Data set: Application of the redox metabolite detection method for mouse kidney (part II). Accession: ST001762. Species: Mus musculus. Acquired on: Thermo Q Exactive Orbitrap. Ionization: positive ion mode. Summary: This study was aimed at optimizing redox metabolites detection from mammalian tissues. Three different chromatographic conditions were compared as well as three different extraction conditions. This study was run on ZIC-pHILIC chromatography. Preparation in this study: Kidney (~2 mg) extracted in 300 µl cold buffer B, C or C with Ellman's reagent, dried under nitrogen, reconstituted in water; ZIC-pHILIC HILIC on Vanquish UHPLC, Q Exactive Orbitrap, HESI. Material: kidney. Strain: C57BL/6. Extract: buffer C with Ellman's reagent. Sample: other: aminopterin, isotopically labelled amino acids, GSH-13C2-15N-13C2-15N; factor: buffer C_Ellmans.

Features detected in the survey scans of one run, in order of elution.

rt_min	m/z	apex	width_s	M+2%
5.41	111.055	1.2e5	28	-
5.41	177.000	8.2e4	22	-
5.41	203.184	7.5e4	45	-
5.41	303.191	5.8e4	23	-
5.41	457.081	5.4e4	7	-
5.41	179.064	4.7e4	19	-
5.43	436.342	2.5e5	48	-
5.43	448.363	2.0e5	31	-
5.43	335.006	1.8e5	16	-
5.43	256.097	1.5e5	24	-
5.43	337.004	9.1e4	15	-
5.43	144.138	7.6e4	88	-
5.43	166.097	7.0e4	32	-
5.43	140.013	5.7e4	19	-
5.43	89.107	5.4e4	21	-
5.43	340.268	4.8e4	25	-
5.43	684.202	4.6e4	12	-
5.46	275.157	1.3e5	12	-
5.46	144.107	9.3e4	7	-
5.46	124.036	6.4e4	21	-
5.46	460.269	6.3e4	24	-
5.46	474.009	5.3e4	12	-
5.46	403.305	4.8e4	15	-
5.48	129.066	1.6e5	35	-
5.48	117.139	1.4e5	21	-
5.48	159.019	9.2e4	18	-
5.51	121.028	1.6e5	43	-
5.53	261.121	8.4e4	21	-
5.56	122.069	9.5e4	15	-
5.56	335.138	6.5e4	15	-
5.56	268.190	5.6e4	13	-
5.56	338.161	5.2e4	13	-
5.56	380.241	4.7e4	22	-
5.58	212.113	4.7e5	22	-
5.58	259.103	1.4e5	24	-
5.58	241.999	1.0e5	22	-
5.58	399.019	1.0e5	18	-
5.58	145.099	8.4e4	16	-
5.58	209.092	8.0e4	22	-
5.58	441.213	7.3e4	10	-
5.58	150.077	5.7e4	15	-
5.58	343.122	5.6e4	9	-
5.58	155.082	5.4e4	13	-
5.58	522.111	5.0e4	9	-
5.58	142.046	4.7e4	15	-
5.60	298.114	5.0e5	22	-
5.60	321.042	4.4e5	18	-
5.60	316.086	2.1e5	24	-
5.60	320.045	1.3e5	18	-
5.60	163.076	1.1e5	6	-
5.60	448.290	1.0e5	37	-
5.60	523.107	1.0e5	13	-
5.60	635.023	9.6e4	19	-
5.60	138.116	9.4e4	15	-
5.60	419.133	7.3e4	9	-
5.60	136.105	6.7e4	34	-
5.60	72.081	6.4e4	34	-
5.60	550.218	6.2e4	18	-
5.63	217.068	4.0e5	19	-
5.63	442.209	2.6e5	13	-
5.63	196.060	1.3e5	43	-
5.63	265.180	4.8e4	19	-
5.65	344.118	1.9e5	18	-
5.65	676.209	1.5e5	23	-
5.65	558.221	1.3e5	9	-
5.65	370.234	1.0e5	19	-
5.65	144.109	9.6e4	15	-
5.65	337.016	7.3e4	13	-
5.65	159.076	6.9e4	18	-
5.65	229.235	4.9e4	22	-
5.68	219.170	1.7e5	12	-
5.68	414.177	1.1e5	16	-
5.70	322.295	7.7e4	92	-
5.70	785.586	6.0e4	6	-
5.70	488.358	5.6e4	16	-
5.73	610.184	1.3e5	139	-
5.73	416.374	1.1e5	92	-
5.73	100.076	8.7e4	108	-
5.73	312.167	7.0e4	9	-
5.73	142.123	5.9e4	15	-
5.73	272.143	5.1e4	12	-
5.75	119.085	5.7e5	35	-
5.75	235.913	1.0e5	16	-
5.75	245.149	7.1e4	19	-
5.75	244.190	7.1e4	24	-
5.75	371.316	6.8e4	19	-
5.75	464.144	5.2e4	19	-
5.78	115.123	9.9e4	47	-
5.78	131.162	9.8e4	82	-
5.78	162.052	9.5e4	10	-
5.78	141.091	9.5e4	22	-
5.78	113.060	8.8e4	101	-
5.78	180.159	7.2e4	50	-
5.78	186.076	6.1e4	10	-
5.80	144.065	5.3e5	20	-
5.80	309.042	1.1e5	12	-
5.80	158.081	9.9e4	15	-
5.80	524.043	9.1e4	12	-
5.80	206.102	7.4e4	22	-
5.80	221.154	7.3e4	26	-
5.83	152.071	1.5e5	15	-
5.83	434.335	1.3e5	104	-
5.83	351.095	1.3e5	12	-
5.83	143.107	1.3e5	28	-
5.83	218.113	1.1e5	9	-
5.83	147.080	7.5e4	13	-
5.85	186.112	6.0e5	21	-
5.85	271.140	5.9e5	25	-
5.85	204.136	3.5e5	9	-
5.85	204.201	2.9e5	16	-
5.85	415.266	1.8e5	12	-
5.87	162.067	5.0e5	23	-
5.87	162.131	3.8e5	16	-
5.87	162.062	2.4e5	9	-
5.87	102.091	1.5e5	34	-
5.90	85.028	5.2e5	19	-
5.90	162.087	3.8e5	18	-
5.90	173.056	2.3e5	29	-
5.90	330.008	1.6e5	117	-
5.90	778.249	1.6e5	15	-
5.92	407.185	6.5e5	25	-
5.92	163.073	6.3e5	20	-
5.92	205.121	5.0e5	18	-
5.92	206.040	4.1e5	28	-
5.92	162.020	3.1e5	12	-
5.92	313.052	2.1e5	18	-
5.92	372.066	1.9e5	35	-
5.92	709.024	1.8e5	28	-
5.92	162.054	1.6e5	12	-
5.92	165.084	1.5e5	16	-
5.92	369.001	1.2e5	15	-
5.95	130.086	6.8e5	25	-
5.95	137.041	3.8e5	19	-
5.95	112.050	3.6e5	19	-
5.95	233.113	3.3e5	16	-
5.95	251.000	1.4e5	21	-
5.95	602.013	1.0e5	18	-
5.97	228.232	3.8e5	283	-
5.97	777.245	3.6e5	18	-
5.97	162.022	3.1e5	16	-
5.97	395.044	1.8e5	16	-
5.97	567.137	1.4e5	13	-
5.97	292.066	1.0e5	16	-
6.00	187.126	4.8e5	391	-
6.00	342.177	3.3e5	18	-
6.00	536.166	3.2e5	276	-
6.00	119.035	2.0e5	18	-
6.00	128.107	1.7e5	13	-
6.00	91.769	9.7e4	15	-
6.02	321.202	5.1e5	13	-
6.02	362.217	2.9e5	7	-
6.02	284.126	2.3e5	10	-
6.02	400.183	2.2e5	16	-
6.02	191.175	1.6e5	19	-
6.02	416.002	1.2e5	18	-
6.04	270.085	4.7e5	25	-
6.04	106.086	3.2e5	20	-
6.04	357.188	2.8e5	26	-
6.04	176.139	1.7e5	26	-
6.04	237.196	1.5e5	104	-
6.04	358.143	1.4e5	10	-
6.04	268.090	1.4e5	13	-
6.07	137.040	5.2e5	23	-
6.07	575.125	4.3e5	20	-
6.07	149.023	4.3e5	394	-
6.07	267.133	4.2e5	12	-
6.07	246.108	4.2e5	15	-
6.07	287.160	1.3e5	9	-
6.09	372.151	4.4e5	13	-
6.09	92.110	3.0e5	18	-
6.09	373.062	2.9e5	25	-
6.09	309.042	2.2e5	15	-
6.09	140.068	1.9e5	16	-
6.09	209.153	1.8e5	22	-
6.12	151.062	5.8e5	9	-
6.12	291.166	2.1e5	7	-
6.12	285.083	1.7e5	12	-
6.14	356.279	3.3e5	325	-
6.14	519.116	2.0e5	16	-
6.14	159.149	1.4e5	24	-
6.17	118.094	6.1e5	18	-
6.17	118.122	5.4e5	6	-
6.17	440.943	4.0e5	116	-
6.17	240.096	1.7e5	9	-
6.17	206.066	1.6e5	30	-
6.17	283.128	1.4e5	7	-
6.17	226.098	1.1e5	9	-
6.17	434.099	1.1e5	13	-
6.19	104.053	3.4e5	12	-
6.19	155.069	2.3e5	10	-
6.19	171.076	1.6e5	16	-
6.19	103.956	1.2e5	101	-
6.19	252.159	1.2e5	107	-
6.19	151.058	1.0e5	10	-
6.19	196.133	9.3e4	16	-
6.22	253.129	2.0e5	18	-
6.22	146.060	1.8e5	4	-
6.22	90.055	1.5e5	19	-
6.22	312.120	1.4e5	12	-
6.22	783.572	1.4e5	10	-
6.22	207.159	1.4e5	92	-
6.22	214.180	1.4e5	101	-
6.22	248.008	1.2e5	21	-
6.22	233.915	1.0e5	39	-
6.24	166.086	2.8e5	43	-
6.24	158.068	1.7e5	16	-
6.24	113.107	1.3e5	28	-
6.24	159.092	1.1e5	12	-
6.24	360.148	1.0e5	15	-
6.24	787.604	9.3e4	22	-
6.27	218.139	4.0e5	24	-
6.27	369.428	1.3e5	66	-
6.27	380.074	7.7e4	7	-
6.27	611.185	6.9e4	67	-
6.27	167.107	6.7e4	87	-
6.27	265.180	6.6e4	18	-
6.27	332.005	5.4e4	16	-
6.27	212.212	5.2e4	9	-
6.29	172.060	5.8e5	16	-
6.29	234.145	5.0e5	13	-
6.29	102.055	4.8e5	34	-
6.29	517.430	1.9e5	55	-
6.29	761.589	1.5e5	46	-
6.29	874.785	1.5e5	31	-
6.29	131.053	1.2e5	9	-
6.29	364.100	1.2e5	18	-
6.29	620.167	1.2e5	51	-
6.29	850.784	1.2e5	31	-
6.29	848.770	1.2e5	36	-
6.29	210.196	1.0e5	39	-
6.29	676.209	9.3e4	30	-
6.29	371.316	9.0e4	94	-
6.29	249.061	8.5e4	10	-
6.29	784.583	7.3e4	69	-
6.29	229.199	6.7e4	9	-
6.31	359.145	6.4e5	15	-
6.31	387.176	5.8e5	15	-
6.31	867.191	1.8e5	16	-
6.31	243.053	1.7e5	13	-
6.31	436.342	1.7e5	100	-
6.31	342.118	1.5e5	16	-
6.31	272.125	1.3e5	18	-
6.31	227.043	1.2e5	12	-
6.31	286.140	1.1e5	16	-
6.31	572.489	1.1e5	43	-
6.31	810.601	1.0e5	75	-
6.31	317.149	8.2e4	91	-
6.31	788.615	7.5e4	81	-
6.31	878.814	7.3e4	30	-
6.31	448.291	7.0e4	43	-
6.34	360.202	9.1e4	18	-
6.34	191.111	8.5e4	95	-
6.34	170.970	7.5e4	10	-
6.34	207.047	6.1e4	19	-
6.34	155.118	5.6e4	19	-
6.34	252.972	4.8e4	13	-
6.36	161.092	1.8e5	28	-
6.36	318.191	1.0e5	16	-
6.36	236.113	8.7e4	98	-
6.36	904.830	7.8e4	46	-
6.36	126.066	6.3e4	19	-
6.36	849.773	5.5e4	9	-
6.39	203.103	3.8e5	21	-
6.39	162.112	3.1e5	21	-
6.39	176.128	2.3e5	22	-
6.39	406.209	1.3e5	18	-
6.39	361.016	1.1e5	15	-
6.39	114.055	8.5e4	16	-
6.39	834.600	5.7e4	43	-
6.39	154.050	5.7e4	6	-
6.39	115.075	5.4e4	60	-
6.41	119.086	4.6e5	27	-
6.41	316.175	3.1e5	16	-
6.41	236.998	2.3e5	42	-
6.41	361.041	9.5e4	16	-
6.41	538.005	9.1e4	19	-
6.41	251.069	8.4e4	12	-
6.41	355.114	6.7e4	16	-
6.41	787.668	6.0e4	27	-
6.41	815.697	5.8e4	28	-
6.41	185.117	5.5e4	9	-
6.41	424.200	5.4e4	12	-
6.41	232.169	5.4e4	27	-
6.41	253.180	5.0e4	43	-
6.41	179.064	5.0e4	30	-
6.44	339.059	5.0e5	18	-
6.44	105.954	5.6e4	73	-
6.46	147.076	1.3e5	19	-
6.46	288.144	9.7e4	13	-
6.46	285.200	7.8e4	55	-
6.46	445.180	7.8e4	24	-
6.46	246.133	7.7e4	19	-
6.46	232.118	6.8e4	13	-
6.46	333.202	6.7e4	9	-
6.46	214.191	6.2e4	54	-
6.46	203.139	5.6e4	16	-
6.46	705.582	5.2e4	13	-
6.49	119.016	3.2e5	16	-
6.49	423.197	2.4e5	25	-
6.49	201.087	1.8e5	18	-
6.49	129.066	1.6e5	24	-
6.49	258.108	1.4e5	24	-
6.49	319.136	1.3e5	15	-
6.49	128.071	9.2e4	25	-
6.49	136.043	9.2e4	13	-
6.49	212.104	8.3e4	21	-
6.49	325.160	7.0e4	16	-
6.49	229.216	5.2e4	40	-
6.51	205.082	1.3e5	39	-
6.51	238.092	8.2e4	22	-
6.51	313.176	5.2e4	28	-
6.51	433.109	4.6e4	13	-
6.54	199.063	2.4e5	19	-
6.54	146.081	1.6e5	22	-
6.54	130.061	8.7e4	19	-
6.54	213.160	7.6e4	97	-
6.54	432.238	5.4e4	6	-
6.54	327.078	5.4e4	82	-
6.54	183.102	5.2e4	18	-
6.56	186.076	6.2e5	24	-
6.56	267.155	5.2e5	21	-
6.56	508.276	3.5e5	21	-
6.56	218.113	2.7e5	16	-
6.56	266.074	2.7e5	21	-
6.56	158.045	1.6e5	18	-
6.56	487.179	1.5e5	15	-
6.56	464.374	1.4e5	107	-
6.56	275.160	1.2e5	19	-
6.56	245.083	9.9e4	31	-
6.56	312.992	9.3e4	13	-
6.56	423.028	8.8e4	13	-
6.56	186.113	8.6e4	31	-
6.56	275.123	8.5e4	22	-
6.56	342.213	8.3e4	19	-
6.56	310.072	6.4e4	10	-
6.56	282.049	6.4e4	18	-
6.56	290.100	5.6e4	9	-
6.56	82.014	5.2e4	21	-
6.56	343.161	5.0e4	15	-
6.56	340.187	4.9e4	7	-
6.56	415.211	4.8e4	24	-
6.56	332.999	4.7e4	24	-
6.56	73.065	4.7e4	6	-
6.59	159.076	5.5e5	21	-
6.59	232.094	5.3e5	15	-
6.59	141.066	2.8e5	21	-
6.59	824.189	2.5e5	16	-
6.59	231.000	2.1e5	16	-
6.59	265.014	1.1e5	15	-
6.59	802.207	1.1e5	13	-
6.59	168.066	1.1e5	48	-
6.59	445.010	7.8e4	16	-
6.59	278.269	6.3e4	54	-
6.59	476.198	6.1e4	19	-
6.59	246.974	4.6e4	10	-
6.61	286.996	1.4e5	15	-
6.61	838.164	1.0e5	18	-
6.61	224.992	8.8e4	12	-
6.61	141.051	5.1e4	10	-
6.64	249.101	3.6e5	95	-
6.64	318.166	2.0e5	18	-
6.64	322.187	1.4e5	25	-
6.64	195.061	1.1e5	28	-
6.64	223.101	9.3e4	27	-
6.64	509.279	9.2e4	21	-
6.64	126.055	8.2e4	55	-
6.64	289.176	7.8e4	21	-
6.64	213.084	6.1e4	16	-
6.64	160.024	5.8e4	18	-
6.66	191.103	4.9e5	21	-
6.66	174.998	3.5e5	22	-
6.66	229.155	3.4e5	21	-
6.66	260.053	1.8e5	45	-
6.66	451.007	1.7e5	21	-
6.66	340.972	1.0e5	31	-
6.66	245.161	9.2e4	19	-
6.66	198.087	9.0e4	31	-
6.69	192.168	7.0e4	72	-
6.69	429.981	5.7e4	25	-
6.69	340.148	5.7e4	10	-
6.69	205.118	4.7e4	12	-
6.71	178.035	8.2e4	87	-
6.74	224.113	2.7e5	40	-
6.74	246.095	1.2e5	24	-
6.74	292.175	5.9e4	18	-
6.74	236.149	5.6e4	16	-
6.74	296.110	5.5e4	10	-
6.74	75.026	5.3e4	18	-
6.74	297.144	4.9e4	13	-
6.76	295.129	5.4e5	22	-
6.76	267.059	3.9e5	19	-
6.76	245.077	1.5e5	22	-
6.76	274.128	1.3e5	15	-
6.76	220.118	9.9e4	24	-
6.76	404.153	9.1e4	15	-
6.76	269.113	6.0e4	28	-
6.76	264.180	5.6e4	13	-
6.79	187.108	1.8e5	24	-
6.79	198.099	1.1e5	16	-
6.79	319.186	1.1e5	16	-
